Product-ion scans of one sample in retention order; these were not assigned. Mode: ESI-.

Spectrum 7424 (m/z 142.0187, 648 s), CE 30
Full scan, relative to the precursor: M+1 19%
ions <- data.frame(MZ = c(80.550, 106.246, 129.992),
  y = c(91, 100, 95))

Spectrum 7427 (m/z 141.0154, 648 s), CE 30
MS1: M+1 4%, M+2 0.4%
ions <- data.frame(MZ = c(75.870, 102.835),
  y = c(76, 100))

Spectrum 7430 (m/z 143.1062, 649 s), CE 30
ions <- data.frame(MZ = c(141.793, 143.024, 143.106),
  y = c(14, 88, 100))

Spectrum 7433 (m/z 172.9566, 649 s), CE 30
ions <- data.frame(MZ = c(154.946, 172.957),
  y = c(100, 21))

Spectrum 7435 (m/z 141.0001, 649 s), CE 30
ions <- data.frame(MZ = c(76.927, 81.914, 87.099, 88.121, 94.998, 98.064, 102.860, 120.894, 122.122, 122.914, 129.021, 135.019, 139.031),
  y = c(87, 96, 90, 82, 85, 65, 93, 100, 90, 84, 90, 84, 89))

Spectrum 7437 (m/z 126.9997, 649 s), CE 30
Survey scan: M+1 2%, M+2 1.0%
ions <- data.frame(MZ = c(126.904),
  y = c(100))

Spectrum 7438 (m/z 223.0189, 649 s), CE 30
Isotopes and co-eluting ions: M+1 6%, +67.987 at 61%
ions <- data.frame(MZ = c(99.005, 141.015),
  y = c(4, 100))

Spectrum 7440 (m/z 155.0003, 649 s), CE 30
ions <- data.frame(MZ = c(72.992, 73.028, 137.838),
  y = c(100, 8, 4))

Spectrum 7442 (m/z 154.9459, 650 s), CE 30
ions <- data.frame(MZ = c(72.991, 73.028, 121.948, 121.959, 154.946),
  y = c(23, 4, 1, 1, 100))

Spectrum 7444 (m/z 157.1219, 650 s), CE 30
ions <- data.frame(MZ = c(75.007, 89.023, 93.052, 98.938, 113.095, 113.925, 139.075, 157.122),
  y = c(30, 5, 4, 24, 4, 78, 3, 100))

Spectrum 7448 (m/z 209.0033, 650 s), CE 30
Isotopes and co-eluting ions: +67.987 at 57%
ions <- data.frame(MZ = c(76.968, 127.000, 141.016, 197.144),
  y = c(4, 100, 24, 12))

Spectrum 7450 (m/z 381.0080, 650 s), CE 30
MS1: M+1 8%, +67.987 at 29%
ions <- data.frame(MZ = c(174.991, 217.002, 217.039),
  y = c(20, 100, 7))

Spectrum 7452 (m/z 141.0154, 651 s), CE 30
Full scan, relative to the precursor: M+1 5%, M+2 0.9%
ions <- data.frame(MZ = c(77.885, 82.901, 85.049, 86.082, 91.023, 91.083, 93.965, 97.030, 120.008, 120.962, 125.036, 126.151, 126.828, 131.041, 132.904, 133.887, 137.957),
  y = c(80, 84, 76, 77, 97, 74, 100, 90, 88, 93, 90, 98, 88, 98, 92, 88, 83))

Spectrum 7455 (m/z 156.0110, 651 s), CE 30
ions <- data.frame(MZ = c(92.049, 156.011),
  y = c(48, 100))

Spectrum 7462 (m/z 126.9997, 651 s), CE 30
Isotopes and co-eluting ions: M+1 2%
ions <- data.frame(MZ = c(126.903),
  y = c(100))

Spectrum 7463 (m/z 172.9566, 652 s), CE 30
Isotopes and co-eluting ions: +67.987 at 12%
ions <- data.frame(MZ = c(154.946, 172.957),
  y = c(100, 20))

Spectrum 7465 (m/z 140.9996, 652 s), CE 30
ions <- data.frame(MZ = c(74.059, 125.116, 136.180),
  y = c(100, 99, 89))

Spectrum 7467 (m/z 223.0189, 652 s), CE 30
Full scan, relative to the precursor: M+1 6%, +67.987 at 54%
ions <- data.frame(MZ = c(99.005, 141.015),
  y = c(5, 100))

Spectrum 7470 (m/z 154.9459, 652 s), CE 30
ions <- data.frame(MZ = c(72.992, 73.028, 142.067, 154.946),
  y = c(22, 5, 1, 100))

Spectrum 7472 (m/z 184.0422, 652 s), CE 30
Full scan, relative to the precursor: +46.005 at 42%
ions <- data.frame(MZ = c(76.969, 94.979, 110.054, 128.959, 146.838, 148.021, 166.031, 171.147, 182.027, 184.042),
  y = c(5, 4, 1, 1, 1, 1, 9, 1, 3, 100))

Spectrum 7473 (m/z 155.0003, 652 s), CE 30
ions <- data.frame(MZ = c(72.992, 73.028, 79.880),
  y = c(100, 20, 4))

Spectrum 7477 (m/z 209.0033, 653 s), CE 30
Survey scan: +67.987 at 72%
ions <- data.frame(MZ = c(76.969, 127.000, 127.036, 141.015, 191.055, 197.073),
  y = c(5, 100, 4, 24, 4, 14))

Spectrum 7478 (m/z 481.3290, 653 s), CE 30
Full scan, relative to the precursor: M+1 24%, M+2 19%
ions <- data.frame(MZ = c(112.984, 127.000, 201.172, 262.928, 391.234, 471.557),
  y = c(31, 48, 31, 31, 100, 28))

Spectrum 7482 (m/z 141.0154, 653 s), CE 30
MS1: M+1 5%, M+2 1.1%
ions <- data.frame(MZ = c(84.909, 90.456, 113.562, 124.785),
  y = c(84, 88, 82, 100))

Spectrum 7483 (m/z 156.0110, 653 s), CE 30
ions <- data.frame(MZ = c(78.972, 79.980, 92.049, 156.011),
  y = c(3, 3, 42, 100))

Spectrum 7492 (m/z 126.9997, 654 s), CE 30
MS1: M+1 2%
ions <- data.frame(MZ = c(74.642, 88.656),
  y = c(100, 97))

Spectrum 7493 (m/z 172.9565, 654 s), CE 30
ions <- data.frame(MZ = c(154.946, 172.957),
  y = c(100, 20))

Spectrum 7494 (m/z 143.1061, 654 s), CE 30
ions <- data.frame(MZ = c(83.923, 133.917, 143.106),
  y = c(11, 12, 100))

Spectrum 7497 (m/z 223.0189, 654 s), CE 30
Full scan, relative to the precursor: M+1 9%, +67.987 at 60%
ions <- data.frame(MZ = c(99.005, 141.015),
  y = c(4, 100))

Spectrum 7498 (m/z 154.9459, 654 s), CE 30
ions <- data.frame(MZ = c(71.060, 72.992, 73.028, 94.979, 113.059, 154.946),
  y = c(1, 18, 5, 1, 2, 100))

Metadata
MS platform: Thermo Q Exactive Plus Orbitrap
Study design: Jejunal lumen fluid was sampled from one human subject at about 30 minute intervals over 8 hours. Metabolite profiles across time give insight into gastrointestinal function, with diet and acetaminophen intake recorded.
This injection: run type: pooled QC; method: CSH, negative mode; material: Jejunum
Data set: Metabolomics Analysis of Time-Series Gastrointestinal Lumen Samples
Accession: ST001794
